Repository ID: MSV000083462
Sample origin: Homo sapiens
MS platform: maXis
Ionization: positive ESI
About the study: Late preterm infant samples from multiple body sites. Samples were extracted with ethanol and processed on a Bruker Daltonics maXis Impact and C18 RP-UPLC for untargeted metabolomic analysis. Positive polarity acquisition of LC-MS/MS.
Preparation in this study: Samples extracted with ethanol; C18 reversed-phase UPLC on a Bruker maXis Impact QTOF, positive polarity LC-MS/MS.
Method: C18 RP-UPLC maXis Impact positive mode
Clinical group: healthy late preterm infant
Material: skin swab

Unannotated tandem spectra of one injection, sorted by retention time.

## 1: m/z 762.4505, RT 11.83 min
mz <- c(706.4840, 706.1489, 706.8149, 707.1544, 707.4826)
intensity <- c(100, 80, 68, 34, 8)

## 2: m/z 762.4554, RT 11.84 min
mz <- c(706.4828, 706.1476, 706.8172, 707.1501, 707.4816, 707.8276)
intensity <- c(100, 85, 67, 29, 12, 5)

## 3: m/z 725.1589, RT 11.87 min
mz <- c(725.1571, 706.4771, 706.1472, 409.7700, 438.2903, 706.8201, 157.1005, 467.3105, 261.1365, 437.2818)
intensity <- c(100, 14, 10, 9, 7, 7, 6, 6, 6, 6)

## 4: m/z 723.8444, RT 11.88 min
mz <- c(496.3273, 409.2644, 621.4144, 447.2938, 706.1431, 505.3344, 706.4824, 313.1985, 175.1279, 337.0952)
intensity <- c(100, 77, 65, 64, 60, 57, 53, 50, 49, 48)

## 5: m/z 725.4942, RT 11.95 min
mz <- c(725.4940, 467.3091, 438.2888, 496.3312, 409.2661, 496.8317, 679.4647, 389.2484, 621.4166, 447.2867)
intensity <- c(100, 5, 5, 5, 5, 4, 4, 4, 4, 4)

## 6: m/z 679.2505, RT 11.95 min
mz <- c(365.1349, 337.1042, 366.1369, 338.1083, 677.4045)
intensity <- c(100, 54, 20, 13, 8)

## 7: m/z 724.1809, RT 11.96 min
mz <- c(467.3076, 563.3717, 679.4605, 496.3332, 525.3517, 313.1997, 554.3660, 409.2593, 505.3332, 389.2507)
intensity <- c(100, 69, 69, 62, 54, 52, 49, 46, 45, 42)

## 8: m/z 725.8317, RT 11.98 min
mz <- c(725.8292, 380.2443, 438.2859, 467.3088, 351.2243, 117.0894, 496.3271, 554.8734, 621.4184, 679.4597)
intensity <- c(100, 7, 6, 5, 5, 4, 4, 3, 3, 3)

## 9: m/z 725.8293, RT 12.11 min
mz <- c(725.8303, 409.2663, 467.3056, 496.3253, 679.4565, 438.2886, 525.3494, 438.7899, 563.3780, 621.4202)
intensity <- c(100, 2, 2, 2, 2, 2, 2, 1, 1, 1)

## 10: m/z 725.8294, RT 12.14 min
mz <- c(725.8294, 438.2851, 467.3058, 496.3283, 409.2682, 438.7870, 467.8095, 380.2437, 447.2913, 525.3557)
intensity <- c(100, 2, 2, 2, 2, 1, 1, 1, 1, 1)

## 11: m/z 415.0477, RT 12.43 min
mz <- c(149.0598, 105.0341, 283.0258, 238.9996, 212.9832, 150.9839, 195.0100, 150.0634, 265.0150, 194.9752)
intensity <- c(100, 25, 20, 18, 14, 13, 11, 10, 8, 6)
